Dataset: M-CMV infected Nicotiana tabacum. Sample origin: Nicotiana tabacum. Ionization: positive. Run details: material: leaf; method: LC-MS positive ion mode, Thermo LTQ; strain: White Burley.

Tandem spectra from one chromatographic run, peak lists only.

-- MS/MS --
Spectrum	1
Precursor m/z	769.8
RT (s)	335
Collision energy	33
# MZ,relative abundance (%)
491.4,100
492.4,19
519.5,39
520.4,10

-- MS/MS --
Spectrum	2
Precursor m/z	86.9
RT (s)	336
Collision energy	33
# MZ,relative abundance (%)
86.2,7
87.0,100

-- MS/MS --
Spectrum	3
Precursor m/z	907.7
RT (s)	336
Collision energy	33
# MZ,relative abundance (%)
525.4,1
553.5,100
554.5,26
597.1,2
628.6,4
629.5,16
630.4,4

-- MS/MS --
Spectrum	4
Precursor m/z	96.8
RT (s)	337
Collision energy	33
# MZ,relative abundance (%)
95.8,100
96.9,25

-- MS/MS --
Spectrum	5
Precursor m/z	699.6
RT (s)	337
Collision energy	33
# MZ,relative abundance (%)
269.1,4
357.4,36
374.8,3
375.5,4
385.3,2
429.5,100
518.5,3
563.5,10
680.7,3
681.4,25

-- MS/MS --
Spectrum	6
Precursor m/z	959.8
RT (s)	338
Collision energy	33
# MZ,relative abundance (%)
405.3,1
519.5,6
520.6,2
681.6,100
682.6,27
797.7,5
798.8,3

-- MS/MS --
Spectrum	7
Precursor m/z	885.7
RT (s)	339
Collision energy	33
# MZ,relative abundance (%)
547.5,51
548.5,14
575.6,2
579.5,4
580.7,1
607.4,100
608.5,25
857.8,15
858.8,8

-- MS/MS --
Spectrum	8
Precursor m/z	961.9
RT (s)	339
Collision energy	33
# MZ,relative abundance (%)
405.3,1
519.5,5
520.6,2
681.6,100
682.6,39
683.6,9
684.6,1
797.7,5
798.8,3

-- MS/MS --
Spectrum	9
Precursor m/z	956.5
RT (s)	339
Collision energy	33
# MZ,relative abundance (%)
335.4,6
337.5,2
503.7,2
521.6,2
595.6,14
596.7,5
613.6,100
614.6,31
757.5,8
758.6,2

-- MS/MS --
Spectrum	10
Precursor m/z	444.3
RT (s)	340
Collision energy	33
# MZ,relative abundance (%)
261.4,6
307.0,4
317.3,6
319.4,4
417.5,7
425.6,6
426.7,9
427.3,100
429.4,5
430.6,10

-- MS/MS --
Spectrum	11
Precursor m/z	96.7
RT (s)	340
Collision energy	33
# MZ,relative abundance (%)
95.9,100
97.0,26

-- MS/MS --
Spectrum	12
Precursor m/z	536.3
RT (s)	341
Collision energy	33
# MZ,relative abundance (%)
221.2,2
281.1,82
297.2,2
298.1,2
298.8,29
341.2,1
415.3,2
503.1,65
519.1,100

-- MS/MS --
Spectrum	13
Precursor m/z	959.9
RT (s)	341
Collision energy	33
# MZ,relative abundance (%)
405.3,1
519.5,7
520.6,2
681.5,100
682.6,27
797.7,6
798.8,2

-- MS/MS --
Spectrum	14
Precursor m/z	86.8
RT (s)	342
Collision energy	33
# MZ,relative abundance (%)
86.9,100

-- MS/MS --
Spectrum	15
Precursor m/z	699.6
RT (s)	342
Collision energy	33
# MZ,relative abundance (%)
269.2,5
357.3,44
375.3,5
385.6,2
411.5,2
429.4,100
631.1,1
667.4,1
680.7,6
681.5,23

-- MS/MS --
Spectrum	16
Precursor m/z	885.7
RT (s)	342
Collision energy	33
# MZ,relative abundance (%)
283.1,2
547.4,44
548.4,12
575.4,2
579.4,4
607.4,100
608.4,21
825.9,1
857.9,16
858.9,6

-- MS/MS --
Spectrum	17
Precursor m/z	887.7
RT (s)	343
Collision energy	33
# MZ,relative abundance (%)
531.5,5
547.5,33
548.5,15
591.5,65
607.4,100
608.5,35
609.4,31
857.9,15
858.9,7
869.7,17

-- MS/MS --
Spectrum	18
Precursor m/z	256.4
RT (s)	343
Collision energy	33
# MZ,relative abundance (%)
87.9,100
97.0,9
102.0,86
115.9,50
130.1,23
144.1,18
158.2,21
172.1,17
186.3,21
200.1,16

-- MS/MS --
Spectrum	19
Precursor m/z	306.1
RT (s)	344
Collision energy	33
# MZ,relative abundance (%)
123.0,2
179.2,6
205.2,8
215.1,15
229.2,3
231.3,6
233.2,22
271.3,40
287.9,8
289.3,100

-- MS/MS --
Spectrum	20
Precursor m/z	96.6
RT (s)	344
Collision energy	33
# MZ,relative abundance (%)
96.0,100
97.0,23

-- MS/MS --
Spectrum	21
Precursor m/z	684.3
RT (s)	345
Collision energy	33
# MZ,relative abundance (%)
267.2,3
269.0,4
281.2,3
325.1,7
341.1,46
355.2,18
358.4,17
359.0,6
429.0,100
664.7,3

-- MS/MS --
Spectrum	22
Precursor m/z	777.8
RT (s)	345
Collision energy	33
# MZ,relative abundance (%)
495.5,3
496.5,1
497.5,61
498.6,13
521.5,100
522.5,27
523.5,2

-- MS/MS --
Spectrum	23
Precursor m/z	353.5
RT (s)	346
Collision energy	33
# MZ,relative abundance (%)
178.1,31
181.2,29
182.8,31
216.9,71
306.3,26
310.7,28
311.6,26
317.2,87
321.3,97
335.4,100

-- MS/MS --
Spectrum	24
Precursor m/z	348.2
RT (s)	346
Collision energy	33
# MZ,relative abundance (%)
313.4,2
331.2,100

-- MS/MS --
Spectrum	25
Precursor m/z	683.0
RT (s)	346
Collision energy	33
# MZ,relative abundance (%)
371.4,20
413.2,23
426.5,17
519.7,27
650.5,29
651.7,17
664.8,100
665.8,76
667.6,41
668.5,25

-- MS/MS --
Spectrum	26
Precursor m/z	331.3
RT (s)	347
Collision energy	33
# MZ,relative abundance (%)
313.4,100

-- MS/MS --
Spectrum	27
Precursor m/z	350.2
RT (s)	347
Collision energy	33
# MZ,relative abundance (%)
293.3,1
332.1,100
333.2,4

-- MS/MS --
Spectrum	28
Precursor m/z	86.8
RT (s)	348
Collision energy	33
# MZ,relative abundance (%)
86.0,6
86.9,100

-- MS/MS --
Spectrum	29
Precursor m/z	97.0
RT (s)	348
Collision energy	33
# MZ,relative abundance (%)
95.9,100
97.0,35

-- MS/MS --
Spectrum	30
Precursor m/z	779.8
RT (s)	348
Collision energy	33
# MZ,relative abundance (%)
497.5,100
498.5,24
499.4,2
521.5,80
522.6,24
523.5,46
524.6,9
595.6,2
719.6,10
720.6,4

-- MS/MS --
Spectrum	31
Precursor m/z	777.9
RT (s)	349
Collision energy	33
# MZ,relative abundance (%)
495.7,2
496.7,3
497.6,50
498.6,10
521.5,100
522.5,24
523.5,2
595.6,7
597.1,1
719.5,23

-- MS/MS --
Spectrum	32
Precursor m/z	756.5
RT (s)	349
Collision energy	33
# MZ,relative abundance (%)
455.5,100
478.7,30
483.0,42
483.6,79
500.5,48
551.7,25
719.7,48
721.0,29
721.9,50
737.6,53

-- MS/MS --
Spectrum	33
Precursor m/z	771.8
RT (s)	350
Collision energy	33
# MZ,relative abundance (%)
491.5,5
493.5,100
494.6,19
519.4,43
520.5,11
521.4,2
711.5,1

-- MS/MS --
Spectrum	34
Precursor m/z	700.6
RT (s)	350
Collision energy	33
# MZ,relative abundance (%)
269.2,6
357.4,53
358.5,12
375.4,8
411.5,4
429.4,100
430.5,12
681.5,31
682.5,9
683.6,16

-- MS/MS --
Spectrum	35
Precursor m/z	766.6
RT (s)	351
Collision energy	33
# MZ,relative abundance (%)
482.6,54
483.6,22
510.7,12
511.5,7
569.7,20
587.7,100
593.6,7
629.2,8
746.9,11
747.9,8

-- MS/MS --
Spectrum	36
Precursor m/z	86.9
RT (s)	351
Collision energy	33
# MZ,relative abundance (%)
55.0,1
57.0,1
68.9,1
70.1,1
86.8,100

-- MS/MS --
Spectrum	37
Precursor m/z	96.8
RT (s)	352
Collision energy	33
# MZ,relative abundance (%)
95.8,100
97.0,23

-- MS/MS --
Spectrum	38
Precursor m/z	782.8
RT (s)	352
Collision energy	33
# MZ,relative abundance (%)
497.4,52
498.5,100
499.4,24
502.6,7
509.7,5
521.6,6
523.4,42
524.4,69
525.5,19
765.1,5

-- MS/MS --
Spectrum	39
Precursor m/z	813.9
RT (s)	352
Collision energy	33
# MZ,relative abundance (%)
465.4,1
519.5,74
520.4,21
535.5,100
536.5,20
651.7,1
743.6,2
744.7,2

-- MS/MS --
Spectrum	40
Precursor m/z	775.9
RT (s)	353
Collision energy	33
# MZ,relative abundance (%)
313.4,3
492.5,3
493.5,16
494.7,13
495.5,100
496.5,23
520.6,5
521.5,41
522.5,12
523.5,6

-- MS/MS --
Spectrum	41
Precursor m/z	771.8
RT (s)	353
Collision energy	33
# MZ,relative abundance (%)
491.5,83
492.5,17
493.5,100
494.6,19
519.6,47
520.5,12
521.6,34
522.7,9
573.6,8
591.6,8

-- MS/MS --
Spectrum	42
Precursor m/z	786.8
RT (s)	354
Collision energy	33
# MZ,relative abundance (%)
483.4,40
484.6,14
491.5,100
492.5,23
507.5,8
519.6,7
535.5,33
536.6,12
749.8,16
750.7,12

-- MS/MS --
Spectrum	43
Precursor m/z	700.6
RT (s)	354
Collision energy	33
# MZ,relative abundance (%)
269.2,5
357.3,50
358.5,7
375.2,9
429.4,100
430.4,18
669.6,5
681.5,27
682.8,26
683.5,59

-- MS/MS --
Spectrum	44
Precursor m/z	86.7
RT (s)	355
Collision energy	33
# MZ,relative abundance (%)
86.2,9
87.0,100

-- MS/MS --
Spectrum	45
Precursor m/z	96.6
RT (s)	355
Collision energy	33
# MZ,relative abundance (%)
96.0,100
96.9,19

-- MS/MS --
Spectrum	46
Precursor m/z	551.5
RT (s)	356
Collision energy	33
# MZ,relative abundance (%)
175.1,17
209.1,19
211.1,16
223.3,20
333.3,17
345.4,38
411.6,32
429.4,34
495.3,37
533.6,100

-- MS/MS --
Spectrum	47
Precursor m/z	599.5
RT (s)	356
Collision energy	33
# MZ,relative abundance (%)
209.2,19
223.4,20
289.4,16
411.6,30
427.4,21
429.3,34
509.5,20
549.5,100
567.6,87
581.5,65

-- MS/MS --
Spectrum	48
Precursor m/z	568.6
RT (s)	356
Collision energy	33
# MZ,relative abundance (%)
197.1,12
209.3,11
277.3,8
323.3,7
338.3,73
429.4,10
430.7,26
476.4,100
549.5,23
550.6,13

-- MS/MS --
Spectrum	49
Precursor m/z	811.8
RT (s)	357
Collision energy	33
# MZ,relative abundance (%)
315.3,4
519.5,94
520.5,22
533.4,100
534.6,25
627.7,2
649.7,3
750.6,13
751.7,13
752.7,2

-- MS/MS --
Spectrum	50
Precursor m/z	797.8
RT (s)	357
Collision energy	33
# MZ,relative abundance (%)
519.4,100
520.4,23
617.6,1

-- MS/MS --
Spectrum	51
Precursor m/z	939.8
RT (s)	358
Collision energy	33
# MZ,relative abundance (%)
347.3,2
405.3,4
497.5,7
521.5,6
659.5,100
660.5,26
683.6,93
684.6,26
777.8,11
778.9,4

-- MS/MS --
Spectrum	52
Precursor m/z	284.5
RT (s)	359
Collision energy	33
# MZ,relative abundance (%)
87.9,92
102.0,100
115.9,56
130.0,33
144.1,25
172.1,30
186.2,39
200.2,36
214.2,36
228.4,27

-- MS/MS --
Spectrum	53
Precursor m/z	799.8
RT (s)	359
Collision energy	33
# MZ,relative abundance (%)
519.5,64
520.4,100
521.5,18
522.5,2

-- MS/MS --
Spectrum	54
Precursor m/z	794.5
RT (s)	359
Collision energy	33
# MZ,relative abundance (%)
333.2,2
335.3,5
336.4,3
337.4,3
595.6,7
596.6,14
613.7,60
614.7,100
757.4,3
758.6,4

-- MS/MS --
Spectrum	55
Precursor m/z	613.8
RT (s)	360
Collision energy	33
# MZ,relative abundance (%)
335.3,13
337.5,9
489.6,8
503.6,18
521.5,37
522.7,13
539.6,21
543.6,8
595.6,100
596.7,23

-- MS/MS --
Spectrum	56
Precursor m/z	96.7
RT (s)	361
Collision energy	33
# MZ,relative abundance (%)
95.9,100
97.0,18

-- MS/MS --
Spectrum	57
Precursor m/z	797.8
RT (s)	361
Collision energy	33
# MZ,relative abundance (%)
519.4,100
520.4,22

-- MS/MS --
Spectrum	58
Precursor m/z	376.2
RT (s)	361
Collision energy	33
# MZ,relative abundance (%)
341.4,3
359.2,100

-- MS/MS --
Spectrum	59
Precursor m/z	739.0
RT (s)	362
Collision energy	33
# MZ,relative abundance (%)
482.4,60
483.5,100
484.5,20
493.6,10
510.5,13
511.5,13
557.6,44
575.7,30
719.7,44
720.7,13

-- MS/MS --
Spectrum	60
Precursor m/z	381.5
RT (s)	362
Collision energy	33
# MZ,relative abundance (%)
363.0,100

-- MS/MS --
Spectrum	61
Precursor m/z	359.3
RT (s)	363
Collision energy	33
# MZ,relative abundance (%)
341.4,100

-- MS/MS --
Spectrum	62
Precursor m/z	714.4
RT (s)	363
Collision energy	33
# MZ,relative abundance (%)
441.5,5
469.6,4
516.7,4
523.6,3
534.4,18
552.2,4
679.8,6
696.6,100
697.4,1

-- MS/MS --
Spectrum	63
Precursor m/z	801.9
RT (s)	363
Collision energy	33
# MZ,relative abundance (%)
519.5,2
521.4,100
522.5,22
523.4,1

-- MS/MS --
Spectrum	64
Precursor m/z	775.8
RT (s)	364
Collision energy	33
# MZ,relative abundance (%)
497.5,40
498.5,9
519.5,100
520.4,25

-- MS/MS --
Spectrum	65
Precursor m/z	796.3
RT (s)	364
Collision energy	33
# MZ,relative abundance (%)
491.5,1
519.5,100
523.8,1
617.8,4

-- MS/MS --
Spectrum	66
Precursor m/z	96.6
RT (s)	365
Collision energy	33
# MZ,relative abundance (%)
95.9,100
96.9,30

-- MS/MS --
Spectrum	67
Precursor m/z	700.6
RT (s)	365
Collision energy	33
# MZ,relative abundance (%)
357.3,18
358.4,2
375.1,2
376.2,1
411.5,1
429.3,31
430.4,7
680.7,2
681.5,11
683.4,100

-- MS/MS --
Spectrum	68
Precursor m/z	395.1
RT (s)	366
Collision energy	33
# MZ,relative abundance (%)
153.0,100
264.4,6
265.0,19

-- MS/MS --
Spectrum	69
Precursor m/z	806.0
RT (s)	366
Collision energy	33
# MZ,relative abundance (%)
519.5,9
520.5,21
521.6,49
522.6,42
523.6,100
524.6,32
525.5,23
526.6,20
549.4,11
736.8,10

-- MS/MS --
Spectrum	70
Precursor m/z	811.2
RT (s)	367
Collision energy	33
# MZ,relative abundance (%)
417.4,100

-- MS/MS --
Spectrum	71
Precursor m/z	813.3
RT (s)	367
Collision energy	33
# MZ,relative abundance (%)
417.4,100
418.4,18

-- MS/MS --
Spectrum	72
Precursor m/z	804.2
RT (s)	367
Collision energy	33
# MZ,relative abundance (%)
340.3,1
519.5,60
520.6,100
521.5,19
522.4,7
523.6,44
524.5,77
525.5,14
526.6,3
549.6,1

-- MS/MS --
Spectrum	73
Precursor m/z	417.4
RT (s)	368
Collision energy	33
# MZ,relative abundance (%)
175.1,7
273.4,1
302.6,5
304.0,3
305.1,100
306.2,5
383.1,1
389.7,6
398.6,5
399.2,2

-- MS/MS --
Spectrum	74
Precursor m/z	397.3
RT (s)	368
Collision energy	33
# MZ,relative abundance (%)
152.9,100
154.0,53
155.1,5
264.3,4
265.2,31
266.0,36
267.1,3

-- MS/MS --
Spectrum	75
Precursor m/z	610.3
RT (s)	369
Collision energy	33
# MZ,relative abundance (%)
267.1,13
313.3,42
335.4,11
337.5,16
355.2,100
573.7,10
574.8,9
575.8,18
591.4,22
592.5,20

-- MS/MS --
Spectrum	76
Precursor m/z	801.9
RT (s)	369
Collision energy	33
# MZ,relative abundance (%)
519.5,100
520.4,23
521.5,1
523.5,81
524.4,17
638.6,2
639.8,2

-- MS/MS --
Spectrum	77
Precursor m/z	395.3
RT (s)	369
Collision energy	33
# MZ,relative abundance (%)
152.2,4
153.0,100
264.1,5
265.0,28

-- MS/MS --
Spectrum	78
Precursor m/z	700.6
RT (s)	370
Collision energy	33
# MZ,relative abundance (%)
357.4,3
429.5,6
681.8,3
682.9,13
683.5,100

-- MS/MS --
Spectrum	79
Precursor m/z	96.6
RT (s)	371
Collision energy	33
# MZ,relative abundance (%)
95.9,100
97.0,40

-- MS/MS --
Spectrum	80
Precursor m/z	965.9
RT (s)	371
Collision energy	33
# MZ,relative abundance (%)
405.4,2
519.6,6
525.6,4
681.6,100
682.6,27
685.6,2
687.6,41
688.7,13
803.8,9
804.9,4

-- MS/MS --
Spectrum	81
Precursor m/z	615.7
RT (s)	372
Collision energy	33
# MZ,relative abundance (%)
303.4,20
313.4,24
335.5,11
337.5,23
356.7,11
358.3,10
359.3,100
360.4,14
579.6,9
580.8,7

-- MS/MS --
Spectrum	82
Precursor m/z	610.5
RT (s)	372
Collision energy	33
# MZ,relative abundance (%)
263.4,6
313.4,100
331.2,3
336.6,5
337.3,56
355.2,4
575.6,72
591.6,4
592.7,12
593.6,14

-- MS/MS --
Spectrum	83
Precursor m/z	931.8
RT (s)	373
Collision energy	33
# MZ,relative abundance (%)
347.4,2
405.3,2
491.4,6
519.5,3
653.5,100
654.5,26
681.5,43
682.5,13
769.8,6
770.9,3

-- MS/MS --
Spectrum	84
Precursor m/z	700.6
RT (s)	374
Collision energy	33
# MZ,relative abundance (%)
357.3,3
429.4,5
681.3,1
683.4,100

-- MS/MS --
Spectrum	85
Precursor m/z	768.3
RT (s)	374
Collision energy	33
# MZ,relative abundance (%)
463.6,13
489.5,44
490.6,9
491.5,39
495.7,10
519.5,15
523.7,14
571.8,30
589.7,100
733.5,7

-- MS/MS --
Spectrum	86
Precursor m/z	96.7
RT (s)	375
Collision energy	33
# MZ,relative abundance (%)
95.9,100
96.9,61

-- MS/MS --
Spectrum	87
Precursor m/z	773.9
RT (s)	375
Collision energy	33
# MZ,relative abundance (%)
493.4,100
494.6,22
495.5,74
496.5,16
519.5,82
520.6,26
521.5,40
522.6,11
611.7,1

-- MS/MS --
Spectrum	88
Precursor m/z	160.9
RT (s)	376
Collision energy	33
# MZ,relative abundance (%)
128.1,4
128.9,100
131.9,1
142.0,1
143.0,6
144.0,3
161.1,2

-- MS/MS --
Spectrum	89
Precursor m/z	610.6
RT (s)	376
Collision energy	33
# MZ,relative abundance (%)
263.3,6
267.2,2
313.4,100
331.1,4
337.3,60
355.1,14
356.2,3
575.6,68
592.9,7
593.6,14

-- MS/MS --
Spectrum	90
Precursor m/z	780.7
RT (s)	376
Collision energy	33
# MZ,relative abundance (%)
482.6,46
502.6,46
507.6,58
509.7,100
521.7,37
522.9,32
523.7,45
535.5,60
591.8,35
762.3,48

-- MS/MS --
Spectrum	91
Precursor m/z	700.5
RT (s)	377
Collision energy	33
# MZ,relative abundance (%)
357.5,4
429.5,7
430.5,1
518.8,1
519.7,3
537.4,2
681.0,3
681.6,16
683.4,100

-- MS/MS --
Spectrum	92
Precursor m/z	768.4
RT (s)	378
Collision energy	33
# MZ,relative abundance (%)
311.4,10
317.4,1
335.3,16
337.3,1
571.8,34
589.6,100
715.7,1
733.5,4

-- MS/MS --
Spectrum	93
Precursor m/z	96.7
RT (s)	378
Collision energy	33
# MZ,relative abundance (%)
95.8,100
96.9,89

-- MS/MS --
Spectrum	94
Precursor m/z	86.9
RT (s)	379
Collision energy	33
# MZ,relative abundance (%)
85.9,5
86.9,100

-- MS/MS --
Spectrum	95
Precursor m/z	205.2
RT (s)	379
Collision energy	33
# MZ,relative abundance (%)
149.0,6
168.3,1
169.1,9
169.9,28
172.0,1
173.0,3
174.1,2
186.1,52
187.1,100
188.0,5

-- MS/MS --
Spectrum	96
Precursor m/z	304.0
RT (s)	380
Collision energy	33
# MZ,relative abundance (%)
111.1,3
199.0,22
257.1,1
271.0,8
272.0,3
285.2,5
286.2,16
286.9,100
288.7,4
289.7,2

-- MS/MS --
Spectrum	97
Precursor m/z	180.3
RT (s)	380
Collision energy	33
# MZ,relative abundance (%)
132.0,12
133.1,63
134.1,79
135.0,17
147.1,5
147.9,16
161.0,7
162.1,17
163.1,100
165.9,4

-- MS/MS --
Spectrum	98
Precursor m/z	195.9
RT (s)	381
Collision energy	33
# MZ,relative abundance (%)
163.3,19
163.9,100
177.0,4
178.0,3
179.0,2
181.3,2
181.9,5

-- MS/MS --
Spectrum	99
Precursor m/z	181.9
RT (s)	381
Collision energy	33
# MZ,relative abundance (%)
132.9,20
134.0,45
135.0,18
136.0,2
149.1,18
149.8,100
163.0,8
164.0,5
164.9,2
167.7,29

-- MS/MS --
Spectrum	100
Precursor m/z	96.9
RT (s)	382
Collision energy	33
# MZ,relative abundance (%)
68.9,2
96.9,100

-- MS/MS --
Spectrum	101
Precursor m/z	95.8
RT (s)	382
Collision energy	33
# MZ,relative abundance (%)
63.0,1
67.0,1
68.9,1
95.8,100

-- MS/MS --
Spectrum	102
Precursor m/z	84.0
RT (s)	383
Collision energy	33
# MZ,relative abundance (%)
83.9,100

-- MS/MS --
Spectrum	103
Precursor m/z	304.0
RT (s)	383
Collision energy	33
# MZ,relative abundance (%)
111.1,2
199.1,18
271.0,3
272.0,3
285.5,3
286.7,100
288.8,2
289.9,2

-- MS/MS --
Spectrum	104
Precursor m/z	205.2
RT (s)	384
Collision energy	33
# MZ,relative abundance (%)
148.9,7
158.9,1
169.0,10
170.0,30
173.0,2
174.1,2
177.0,1
185.9,58
187.1,100
187.9,7

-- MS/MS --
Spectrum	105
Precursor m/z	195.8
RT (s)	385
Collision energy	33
# MZ,relative abundance (%)
164.0,100
177.0,2
178.0,1
179.1,1
181.8,4

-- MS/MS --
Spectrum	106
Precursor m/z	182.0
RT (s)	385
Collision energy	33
# MZ,relative abundance (%)
132.9,49
134.1,100
135.0,43
136.0,6
149.1,22
149.9,93
163.0,14
164.0,11
167.4,7
168.0,20

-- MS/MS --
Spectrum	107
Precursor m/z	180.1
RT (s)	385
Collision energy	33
# MZ,relative abundance (%)
131.9,24
133.0,79
134.0,65
135.0,15
147.1,4
147.9,11
150.8,8
161.0,9
162.0,16
163.0,100

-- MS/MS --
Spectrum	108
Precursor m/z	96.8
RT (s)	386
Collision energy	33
# MZ,relative abundance (%)
69.0,1
96.9,100

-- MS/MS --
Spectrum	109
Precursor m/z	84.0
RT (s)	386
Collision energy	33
# MZ,relative abundance (%)
82.9,1
83.8,100

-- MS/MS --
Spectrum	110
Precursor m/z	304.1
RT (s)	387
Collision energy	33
# MZ,relative abundance (%)
111.0,2
199.1,21
270.9,3
271.8,4
285.3,6
286.2,21
287.0,100
289.0,2
289.9,1

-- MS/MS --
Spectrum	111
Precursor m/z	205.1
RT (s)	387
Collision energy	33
# MZ,relative abundance (%)
149.1,9
159.1,2
168.5,3
169.2,8
170.0,23
171.8,2
173.0,2
186.0,73
187.1,100
188.1,5

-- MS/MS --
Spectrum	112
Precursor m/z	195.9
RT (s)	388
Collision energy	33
# MZ,relative abundance (%)
162.9,4
163.8,100
177.1,3
178.1,2
179.0,1
181.2,1
181.9,4

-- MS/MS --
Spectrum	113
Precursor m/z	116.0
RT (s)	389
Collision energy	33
# MZ,relative abundance (%)
55.9,2
69.9,3
82.9,6
83.8,100
86.8,4
88.0,3
96.9,12
98.0,3
99.0,2
115.9,88

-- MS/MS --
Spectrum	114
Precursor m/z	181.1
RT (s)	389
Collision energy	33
# MZ,relative abundance (%)
132.0,5
133.0,66
134.0,100
135.0,20
147.9,2
149.0,10
161.0,3
162.1,9
163.1,42
164.1,4

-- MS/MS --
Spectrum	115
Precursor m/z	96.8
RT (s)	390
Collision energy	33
# MZ,relative abundance (%)
57.0,1
78.0,1
78.9,1
96.8,100

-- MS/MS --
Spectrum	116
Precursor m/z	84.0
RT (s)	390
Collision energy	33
# MZ,relative abundance (%)
55.0,1
83.8,100

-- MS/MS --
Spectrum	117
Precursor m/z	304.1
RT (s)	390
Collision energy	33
# MZ,relative abundance (%)
111.0,2
199.1,21
270.8,2
272.0,3
285.2,3
286.3,16
287.0,100
289.9,1

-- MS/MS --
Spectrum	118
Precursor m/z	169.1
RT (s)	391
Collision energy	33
# MZ,relative abundance (%)
108.9,2
122.1,7
123.0,6
133.0,2
136.9,7
140.0,10
141.0,100
150.1,12
151.1,29
152.2,10
